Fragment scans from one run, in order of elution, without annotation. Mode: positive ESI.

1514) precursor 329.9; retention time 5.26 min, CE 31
| Mass | INTENSITY |
| --- | --- |
| 244.2 | 999 |
| 261.1 | 479 |
| 269.2 | 436 |
| 274.4 | 622 |
| 281.1 | 399 |
| 284.4 | 379 |
| 285.2 | 711 |
| 286.1 | 610 |
| 287.1 | 832 |
| 300.9 | 826 |
| 311.2 | 732 |
| 313.7 | 399 |
| 314.6 | 494 |
| 330.3 | 469 |

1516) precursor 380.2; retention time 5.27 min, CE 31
| Mass | INTENSITY |
| --- | --- |
| 144.3 | 14 |
| 145.1 | 112 |
| 146.1 | 65 |
| 216.3 | 14 |
| 216.9 | 61 |
| 217.8 | 56 |
| 288.5 | 19 |
| 289.3 | 87 |
| 290.0 | 163 |
| 291.0 | 18 |
| 361.9 | 999 |
| 363.1 | 47 |

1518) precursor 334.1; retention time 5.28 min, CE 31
| Mass | INTENSITY |
| --- | --- |
| 287.2 | 333 |
| 289.1 | 286 |
| 289.9 | 330 |
| 291.1 | 611 |
| 299.3 | 776 |
| 301.1 | 588 |
| 302.1 | 327 |
| 303.2 | 362 |
| 305.3 | 428 |
| 315.1 | 999 |
| 316.2 | 618 |
| 317.3 | 358 |
| 318.3 | 281 |
| 333.8 | 603 |

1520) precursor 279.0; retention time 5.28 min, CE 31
| Mass | INTENSITY |
| --- | --- |
| 149.0 | 250 |
| 204.8 | 999 |
| 219.2 | 17 |

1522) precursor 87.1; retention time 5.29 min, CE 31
| Mass | INTENSITY |
| --- | --- |
| 55.1 | 999 |
| 57.1 | 114 |
| 69.1 | 899 |
| 87.1 | 12 |

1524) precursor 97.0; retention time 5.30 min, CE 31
| Mass | INTENSITY |
| --- | --- |
| 55.1 | 999 |
| 69.2 | 637 |
| 79.2 | 289 |

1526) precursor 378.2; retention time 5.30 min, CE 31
| Mass | INTENSITY |
| --- | --- |
| 144.4 | 36 |
| 145.0 | 225 |
| 215.8 | 12 |
| 216.7 | 174 |
| 288.5 | 60 |
| 289.1 | 283 |
| 345.3 | 14 |
| 360.9 | 999 |

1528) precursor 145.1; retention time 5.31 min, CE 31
| Mass | INTENSITY |
| --- | --- |
| 85.1 | 999 |
| 86.1 | 65 |
| 98.1 | 11 |
| 99.2 | 23 |
| 103.1 | 47 |
| 113.2 | 12 |
| 127.1 | 511 |

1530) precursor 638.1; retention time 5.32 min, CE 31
| Mass | INTENSITY |
| --- | --- |
| 309.3 | 334 |
| 310.5 | 674 |
| 377.4 | 287 |
| 410.7 | 240 |
| 576.8 | 250 |
| 580.3 | 422 |
| 582.1 | 275 |
| 601.3 | 285 |
| 605.4 | 462 |
| 606.3 | 357 |
| 607.3 | 348 |
| 618.7 | 744 |
| 619.4 | 955 |
| 620.3 | 999 |

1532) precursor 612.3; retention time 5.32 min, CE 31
| Mass | INTENSITY |
| --- | --- |
| 283.4 | 94 |
| 305.3 | 57 |
| 313.2 | 999 |
| 339.4 | 785 |
| 355.0 | 81 |
| 356.1 | 123 |
| 561.2 | 51 |
| 565.0 | 48 |
| 577.4 | 593 |
| 593.2 | 342 |
| 594.3 | 228 |
| 595.3 | 436 |
| 596.6 | 46 |
| 599.7 | 105 |

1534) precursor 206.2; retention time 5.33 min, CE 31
| Mass | INTENSITY |
| --- | --- |
| 174.0 | 11 |
| 187.2 | 17 |
| 191.2 | 999 |

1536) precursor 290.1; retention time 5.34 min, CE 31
| Mass | INTENSITY |
| --- | --- |
| 215.2 | 23 |
| 227.0 | 45 |
| 233.2 | 34 |
| 243.2 | 30 |
| 245.1 | 31 |
| 247.2 | 41 |
| 255.1 | 31 |
| 257.1 | 83 |
| 258.0 | 26 |
| 261.1 | 40 |
| 271.1 | 129 |
| 272.3 | 177 |
| 273.1 | 999 |
| 275.0 | 29 |

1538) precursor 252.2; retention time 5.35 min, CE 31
| Mass | INTENSITY |
| --- | --- |
| 156.9 | 73 |
| 177.1 | 56 |
| 190.9 | 68 |
| 193.2 | 37 |
| 204.9 | 43 |
| 207.1 | 82 |
| 209.1 | 97 |
| 222.9 | 999 |
| 224.1 | 115 |
| 225.1 | 39 |
| 233.1 | 194 |
| 234.2 | 114 |
| 235.2 | 78 |
| 237.3 | 43 |

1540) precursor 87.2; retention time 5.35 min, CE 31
| Mass | INTENSITY |
| --- | --- |
| 55.1 | 999 |
| 57.2 | 122 |
| 59.1 | 17 |
| 69.1 | 825 |
| 87.2 | 26 |

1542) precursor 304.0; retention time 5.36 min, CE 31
| Mass | INTENSITY |
| --- | --- |
| 229.1 | 195 |
| 243.1 | 162 |
| 246.7 | 163 |
| 257.0 | 232 |
| 259.2 | 175 |
| 267.3 | 154 |
| 271.1 | 699 |
| 272.0 | 189 |
| 273.1 | 266 |
| 274.8 | 206 |
| 285.1 | 999 |
| 286.2 | 332 |
| 287.0 | 485 |
| 288.1 | 143 |

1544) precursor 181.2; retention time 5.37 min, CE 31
| Mass | INTENSITY |
| --- | --- |
| 116.1 | 31 |
| 133.1 | 611 |
| 134.1 | 999 |
| 135.1 | 260 |
| 136.2 | 23 |
| 138.2 | 16 |
| 149.0 | 49 |
| 151.1 | 11 |
| 152.1 | 10 |
| 161.1 | 25 |
| 162.1 | 37 |
| 163.1 | 72 |
| 164.1 | 18 |

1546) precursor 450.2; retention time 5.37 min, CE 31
| Mass | INTENSITY |
| --- | --- |
| 144.9 | 234 |
| 215.6 | 21 |
| 216.7 | 159 |
| 288.4 | 102 |
| 289.1 | 336 |
| 360.1 | 12 |
| 361.0 | 79 |
| 432.3 | 119 |
| 433.0 | 999 |

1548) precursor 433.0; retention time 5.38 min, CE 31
| Mass | INTENSITY |
| --- | --- |
| 355.7 | 500 |
| 357.8 | 532 |
| 372.3 | 418 |
| 373.0 | 789 |
| 387.4 | 309 |
| 391.0 | 491 |
| 400.3 | 308 |
| 401.0 | 999 |
| 403.1 | 331 |
| 405.0 | 291 |
| 414.4 | 473 |
| 415.2 | 640 |
| 419.0 | 547 |
| 433.3 | 275 |

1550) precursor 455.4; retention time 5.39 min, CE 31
| Mass | INTENSITY |
| --- | --- |
| 287.7 | 120 |
| 289.2 | 391 |
| 290.9 | 537 |
| 311.7 | 362 |
| 313.3 | 148 |
| 383.6 | 409 |
| 419.4 | 389 |
| 424.2 | 641 |
| 436.8 | 656 |
| 455.4 | 999 |

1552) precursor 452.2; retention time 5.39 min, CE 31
| Mass | INTENSITY |
| --- | --- |
| 145.0 | 88 |
| 146.1 | 43 |
| 215.7 | 13 |
| 216.7 | 62 |
| 217.8 | 46 |
| 288.9 | 126 |
| 289.9 | 184 |
| 360.7 | 16 |
| 361.6 | 39 |
| 362.3 | 28 |
| 434.0 | 999 |
| 435.1 | 40 |

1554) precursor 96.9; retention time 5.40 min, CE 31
| Mass | INTENSITY |
| --- | --- |
| 55.2 | 999 |
| 67.2 | 283 |
| 97.1 | 701 |

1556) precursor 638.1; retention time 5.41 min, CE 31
| Mass | INTENSITY |
| --- | --- |
| 310.4 | 134 |
| 525.3 | 375 |
| 526.4 | 74 |
| 565.2 | 75 |
| 580.7 | 105 |
| 581.4 | 999 |
| 582.3 | 123 |
| 601.3 | 84 |
| 605.3 | 170 |
| 607.4 | 65 |
| 618.6 | 98 |
| 619.4 | 438 |
| 620.5 | 147 |
| 636.5 | 186 |

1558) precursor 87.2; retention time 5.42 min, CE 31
| Mass | INTENSITY |
| --- | --- |
| 55.1 | 999 |
| 56.0 | 17 |
| 57.2 | 106 |
| 69.2 | 957 |
| 87.1 | 18 |

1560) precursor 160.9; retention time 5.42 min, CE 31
| Mass | INTENSITY |
| --- | --- |
| 87.2 | 13 |
| 105.2 | 12 |
| 114.1 | 27 |
| 115.1 | 26 |
| 117.1 | 47 |
| 118.1 | 46 |
| 119.1 | 17 |
| 128.2 | 54 |
| 129.0 | 999 |
| 132.2 | 20 |
| 133.2 | 41 |
| 142.1 | 65 |
| 143.1 | 144 |
| 144.2 | 26 |

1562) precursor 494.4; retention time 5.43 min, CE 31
| Mass | INTENSITY |
| --- | --- |
| 184.1 | 392 |
| 371.0 | 12 |
| 430.9 | 33 |
| 433.2 | 18 |
| 439.2 | 13 |
| 461.4 | 24 |
| 462.4 | 11 |
| 475.8 | 73 |
| 476.4 | 999 |
| 477.2 | 29 |
| 482.3 | 33 |

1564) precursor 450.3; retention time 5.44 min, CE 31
| Mass | INTENSITY |
| --- | --- |
| 145.0 | 209 |
| 215.7 | 19 |
| 216.8 | 150 |
| 288.9 | 366 |
| 360.2 | 20 |
| 361.0 | 80 |
| 431.5 | 16 |
| 432.9 | 999 |
| 438.3 | 21 |

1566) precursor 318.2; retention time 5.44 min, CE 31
| Mass | INTENSITY |
| --- | --- |
| 175.0 | 282 |
| 203.2 | 236 |
| 257.1 | 310 |
| 259.1 | 306 |
| 261.2 | 521 |
| 269.3 | 263 |
| 271.2 | 324 |
| 275.1 | 330 |
| 285.1 | 999 |
| 287.1 | 718 |
| 289.1 | 446 |
| 299.2 | 933 |
| 300.3 | 354 |
| 301.3 | 387 |

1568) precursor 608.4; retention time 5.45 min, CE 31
| Mass | INTENSITY |
| --- | --- |
| 267.3 | 23 |
| 551.2 | 38 |
| 558.3 | 26 |
| 559.5 | 111 |
| 575.4 | 37 |
| 576.3 | 20 |
| 577.4 | 28 |
| 588.1 | 19 |
| 589.4 | 87 |
| 590.3 | 323 |
| 591.2 | 999 |
| 595.0 | 19 |
| 598.2 | 37 |
| 606.8 | 36 |

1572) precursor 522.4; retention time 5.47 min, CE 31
| Mass | INTENSITY |
| --- | --- |
| 184.1 | 29 |
| 215.5 | 15 |
| 216.7 | 138 |
| 251.2 | 15 |
| 288.9 | 503 |
| 360.3 | 33 |
| 361.0 | 122 |
| 391.2 | 32 |
| 432.0 | 25 |
| 433.0 | 102 |
| 461.3 | 25 |
| 503.4 | 145 |
| 504.3 | 79 |
| 505.0 | 999 |

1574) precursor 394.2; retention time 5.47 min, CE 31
| Mass | INTENSITY |
| --- | --- |
| 185.1 | 168 |
| 225.2 | 163 |
| 257.3 | 209 |
| 267.3 | 500 |
| 285.3 | 651 |
| 339.0 | 181 |
| 349.3 | 220 |
| 361.4 | 507 |
| 363.4 | 395 |
| 366.6 | 215 |
| 375.4 | 750 |
| 376.3 | 332 |
| 377.3 | 999 |
| 394.4 | 484 |

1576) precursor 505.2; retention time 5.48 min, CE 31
| Mass | INTENSITY |
| --- | --- |
| 198.2 | 581 |
| 289.1 | 442 |
| 323.6 | 719 |
| 396.1 | 547 |
| 432.4 | 593 |
| 439.1 | 779 |
| 445.6 | 453 |
| 449.1 | 418 |
| 458.8 | 993 |
| 473.2 | 999 |
| 474.4 | 542 |
| 475.5 | 976 |
| 486.8 | 429 |
| 487.5 | 956 |

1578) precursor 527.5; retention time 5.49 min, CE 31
| Mass | INTENSITY |
| --- | --- |
| 219.9 | 117 |
| 221.2 | 59 |
| 228.7 | 109 |
| 292.1 | 105 |
| 293.1 | 218 |
| 327.4 | 142 |
| 363.7 | 84 |
| 436.9 | 70 |
| 437.9 | 55 |
| 481.3 | 113 |
| 509.2 | 999 |
| 510.0 | 106 |
| 510.8 | 57 |
| 527.6 | 230 |

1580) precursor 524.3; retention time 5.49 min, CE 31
| Mass | INTENSITY |
| --- | --- |
| 216.0 | 27 |
| 216.8 | 45 |
| 217.7 | 41 |
| 288.9 | 180 |
| 289.9 | 234 |
| 291.0 | 28 |
| 361.0 | 55 |
| 361.9 | 68 |
| 432.7 | 13 |
| 433.9 | 102 |
| 505.9 | 999 |
| 507.0 | 107 |

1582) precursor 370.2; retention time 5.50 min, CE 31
| Mass | INTENSITY |
| --- | --- |
| 177.2 | 325 |
| 243.1 | 458 |
| 281.3 | 348 |
| 283.1 | 281 |
| 308.6 | 488 |
| 311.0 | 985 |
| 313.4 | 281 |
| 327.2 | 401 |
| 337.2 | 572 |
| 338.2 | 307 |
| 339.1 | 468 |
| 340.8 | 468 |
| 351.3 | 942 |
| 353.3 | 999 |

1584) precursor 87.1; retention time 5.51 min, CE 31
| Mass | INTENSITY |
| --- | --- |
| 55.1 | 999 |
| 57.1 | 110 |
| 69.2 | 742 |
| 87.1 | 17 |

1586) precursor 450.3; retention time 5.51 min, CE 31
| Mass | INTENSITY |
| --- | --- |
| 144.9 | 197 |
| 216.1 | 31 |
| 216.8 | 129 |
| 288.9 | 433 |
| 360.7 | 81 |
| 361.4 | 40 |
| 403.2 | 24 |
| 417.3 | 87 |
| 418.4 | 39 |
| 419.5 | 35 |
| 422.2 | 22 |
| 431.4 | 118 |
| 432.4 | 165 |
| 433.1 | 999 |

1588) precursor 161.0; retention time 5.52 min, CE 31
| Mass | INTENSITY |
| --- | --- |
| 114.1 | 10 |
| 115.2 | 14 |
| 117.1 | 30 |
| 118.1 | 27 |
| 119.1 | 14 |
| 128.2 | 39 |
| 129.0 | 999 |
| 133.2 | 18 |
| 142.0 | 24 |
| 143.1 | 68 |
| 144.1 | 27 |

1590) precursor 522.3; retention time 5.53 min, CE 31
| Mass | INTENSITY |
| --- | --- |
| 177.1 | 65 |
| 178.1 | 21 |
| 184.1 | 298 |
| 194.8 | 25 |
| 215.8 | 20 |
| 216.7 | 111 |
| 233.2 | 17 |
| 288.9 | 388 |
| 360.3 | 29 |
| 361.0 | 84 |
| 433.1 | 67 |
| 489.2 | 14 |
| 503.8 | 62 |
| 504.9 | 999 |

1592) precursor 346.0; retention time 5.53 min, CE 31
| Mass | INTENSITY |
| --- | --- |
| 237.2 | 13 |
| 271.2 | 14 |
| 285.0 | 84 |
| 295.3 | 11 |
| 297.2 | 16 |
| 302.9 | 21 |
| 311.2 | 209 |
| 313.0 | 158 |
| 314.2 | 26 |
| 315.2 | 25 |
| 316.9 | 18 |
| 327.2 | 49 |
| 329.0 | 999 |
| 330.8 | 18 |

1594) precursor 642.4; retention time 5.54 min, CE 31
| Mass | INTENSITY |
| --- | --- |
| 339.4 | 33 |
| 361.3 | 24 |
| 480.2 | 23 |
| 540.4 | 71 |
| 558.3 | 696 |
| 569.9 | 14 |
| 588.2 | 92 |
| 606.2 | 486 |
| 609.3 | 23 |
| 610.3 | 11 |
| 624.2 | 999 |
| 625.1 | 29 |

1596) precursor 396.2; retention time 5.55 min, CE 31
| Mass | INTENSITY |
| --- | --- |
| 134.1 | 289 |
| 153.1 | 830 |
| 264.7 | 394 |
| 321.1 | 240 |
| 323.3 | 313 |
| 335.6 | 242 |
| 349.3 | 249 |
| 351.3 | 560 |
| 363.2 | 999 |
| 364.2 | 322 |
| 365.3 | 402 |
| 377.4 | 680 |
| 378.3 | 323 |
| 396.5 | 268 |

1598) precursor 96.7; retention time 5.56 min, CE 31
| Mass | INTENSITY |
| --- | --- |
| 55.3 | 301 |
| 69.0 | 999 |
| 97.1 | 364 |

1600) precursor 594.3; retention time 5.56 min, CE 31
| Mass | INTENSITY |
| --- | --- |
| 216.1 | 28 |
| 216.8 | 127 |
| 288.9 | 719 |
| 359.6 | 20 |
| 360.2 | 22 |
| 360.9 | 245 |
| 431.8 | 26 |
| 432.8 | 247 |
| 504.2 | 39 |
| 505.0 | 139 |
| 576.5 | 186 |
| 577.2 | 999 |

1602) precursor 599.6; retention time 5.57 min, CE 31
| Mass | INTENSITY |
| --- | --- |
| 290.0 | 293 |
| 291.0 | 122 |
| 297.2 | 130 |
| 317.5 | 84 |
| 364.8 | 88 |
| 369.7 | 84 |
| 423.5 | 152 |
| 435.5 | 209 |
| 466.5 | 217 |
| 527.3 | 151 |
| 563.2 | 157 |
| 580.9 | 999 |
| 582.1 | 223 |
| 599.3 | 395 |

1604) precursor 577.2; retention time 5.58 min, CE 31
| Mass | INTENSITY |
| --- | --- |
| 425.3 | 465 |
| 493.4 | 694 |
| 517.0 | 435 |
| 520.4 | 672 |
| 521.1 | 469 |
| 526.7 | 691 |
| 527.8 | 777 |
| 530.5 | 999 |
| 544.3 | 838 |
| 545.1 | 871 |
| 545.8 | 428 |
| 558.1 | 570 |
| 559.1 | 787 |
| 577.3 | 957 |

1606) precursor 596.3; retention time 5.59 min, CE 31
| Mass | INTENSITY |
| --- | --- |
| 216.9 | 56 |
| 288.4 | 80 |
| 289.1 | 324 |
| 289.9 | 250 |
| 360.8 | 142 |
| 361.9 | 126 |
| 432.0 | 34 |
| 433.0 | 108 |
| 434.1 | 141 |
| 505.4 | 50 |
| 506.1 | 92 |
| 577.2 | 358 |
| 578.1 | 999 |
| 579.2 | 40 |

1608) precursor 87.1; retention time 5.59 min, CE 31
| Mass | INTENSITY |
| --- | --- |
| 55.2 | 999 |
| 57.2 | 108 |
| 59.2 | 10 |
| 69.1 | 784 |
| 87.2 | 16 |

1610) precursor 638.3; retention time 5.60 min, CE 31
| Mass | INTENSITY |
| --- | --- |
| 339.2 | 454 |
| 359.3 | 260 |
| 525.4 | 332 |
| 573.3 | 301 |
| 577.0 | 353 |
| 581.3 | 999 |
| 602.8 | 265 |
| 605.3 | 999 |
| 606.3 | 489 |
| 607.4 | 664 |
| 619.0 | 709 |
| 619.7 | 380 |
| 620.5 | 296 |
| 621.5 | 478 |

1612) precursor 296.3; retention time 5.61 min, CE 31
| Mass | INTENSITY |
| --- | --- |
| 109.2 | 28 |
| 123.1 | 23 |
| 151.2 | 24 |
| 165.1 | 27 |
| 179.2 | 28 |
| 182.9 | 22 |
| 195.2 | 21 |
| 210.3 | 18 |
| 223.3 | 25 |
| 243.2 | 76 |
| 261.2 | 150 |
| 263.1 | 24 |
| 277.2 | 20 |
| 279.2 | 999 |

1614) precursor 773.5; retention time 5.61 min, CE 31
| Mass | INTENSITY |
| --- | --- |
| 577.2 | 28 |
| 631.5 | 42 |
| 696.4 | 77 |
| 710.1 | 34 |
| 737.6 | 38 |
| 739.7 | 59 |
| 740.6 | 37 |
| 741.5 | 88 |
| 747.4 | 50 |
| 749.1 | 46 |
| 753.7 | 49 |
| 755.5 | 999 |
| 756.6 | 53 |
| 771.4 | 39 |

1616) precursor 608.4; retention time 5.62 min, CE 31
| Mass | INTENSITY |
| --- | --- |
| 267.3 | 10 |
| 558.8 | 24 |
| 559.4 | 89 |
| 575.2 | 33 |
| 575.9 | 13 |
| 576.6 | 15 |
| 589.4 | 39 |
| 590.4 | 321 |
| 591.2 | 999 |

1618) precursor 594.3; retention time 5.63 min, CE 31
| Mass | INTENSITY |
| --- | --- |
| 216.0 | 52 |
| 216.9 | 123 |
| 288.5 | 194 |
| 289.1 | 569 |
| 360.1 | 44 |
| 360.9 | 217 |
| 432.1 | 60 |
| 432.9 | 197 |
| 504.3 | 75 |
| 505.1 | 111 |
| 561.4 | 80 |
| 562.4 | 40 |
| 576.4 | 264 |
| 577.1 | 999 |

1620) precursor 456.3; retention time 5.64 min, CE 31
| Mass | INTENSITY |
| --- | --- |
| 348.7 | 10 |
| 423.3 | 19 |
| 424.3 | 10 |
| 437.2 | 14 |
| 439.1 | 999 |
| 444.7 | 10 |

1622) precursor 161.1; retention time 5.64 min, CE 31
| Mass | INTENSITY |
| --- | --- |
| 117.2 | 17 |
| 118.2 | 15 |
| 128.2 | 24 |
| 129.0 | 999 |
| 133.2 | 18 |
| 142.2 | 20 |
| 143.1 | 42 |
| 144.1 | 19 |

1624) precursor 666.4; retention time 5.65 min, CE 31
| Mass | INTENSITY |
| --- | --- |
| 216.9 | 129 |
| 288.3 | 147 |
| 289.0 | 747 |
| 360.3 | 84 |
| 361.0 | 235 |
| 431.3 | 87 |
| 432.2 | 56 |
| 432.9 | 307 |
| 504.0 | 51 |
| 504.9 | 280 |
| 576.3 | 55 |
| 577.1 | 120 |
| 648.3 | 126 |
| 649.1 | 999 |

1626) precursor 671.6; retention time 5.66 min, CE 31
| Mass | INTENSITY |
| --- | --- |
| 289.8 | 377 |
| 364.1 | 221 |
| 433.3 | 553 |
| 475.3 | 352 |
| 525.0 | 220 |
| 599.5 | 488 |
| 607.4 | 354 |
| 626.3 | 255 |
| 634.6 | 247 |
| 635.4 | 253 |
| 638.5 | 529 |
| 648.3 | 232 |
| 653.2 | 999 |
| 654.6 | 292 |

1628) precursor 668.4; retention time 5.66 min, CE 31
| Mass | INTENSITY |
| --- | --- |
| 216.9 | 64 |
| 288.4 | 82 |
| 289.1 | 329 |
| 290.0 | 252 |
| 360.3 | 62 |
| 361.0 | 96 |
| 362.0 | 134 |
| 433.0 | 144 |
| 434.0 | 143 |
| 504.9 | 104 |
| 506.0 | 155 |
| 578.0 | 102 |
| 649.3 | 90 |
| 650.1 | 999 |

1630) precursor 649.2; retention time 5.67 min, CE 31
| Mass | INTENSITY |
| --- | --- |
| 346.9 | 144 |
| 395.2 | 181 |
| 441.2 | 161 |
| 586.6 | 152 |
| 591.5 | 376 |
| 603.1 | 140 |
| 615.5 | 145 |
| 616.6 | 199 |
| 617.7 | 209 |
| 629.5 | 400 |
| 631.0 | 191 |
| 631.7 | 222 |
| 632.4 | 202 |
| 647.6 | 999 |

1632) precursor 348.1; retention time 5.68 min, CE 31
| Mass | INTENSITY |
| --- | --- |
| 223.0 | 67 |
| 249.2 | 42 |
| 273.1 | 47 |
| 277.3 | 50 |
| 291.1 | 72 |
| 297.3 | 45 |
| 299.5 | 44 |
| 315.1 | 69 |
| 319.1 | 53 |
| 321.3 | 61 |
| 329.3 | 130 |
| 330.6 | 360 |
| 331.2 | 999 |
| 341.1 | 63 |

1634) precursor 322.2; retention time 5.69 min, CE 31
| Mass | INTENSITY |
| --- | --- |
| 121.1 | 37 |
| 135.1 | 38 |
| 149.1 | 30 |
| 161.2 | 43 |
| 167.1 | 35 |
| 177.2 | 34 |
| 189.2 | 32 |
| 207.2 | 62 |
| 221.2 | 104 |
| 235.3 | 38 |
| 259.3 | 30 |
| 269.3 | 107 |
| 287.2 | 130 |
| 305.3 | 999 |

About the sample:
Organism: Rattus norvegicus
Acquired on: Thermo Q Exactive Orbitrap
This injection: method: positive mode, reversed phase C18-PFP; material: brain tissue; chromatography: Reversed phase; ACE Excel 2 C18-PFP (100 x 2.1mm, 2um)
Project: Cocaine administration and withdrawal
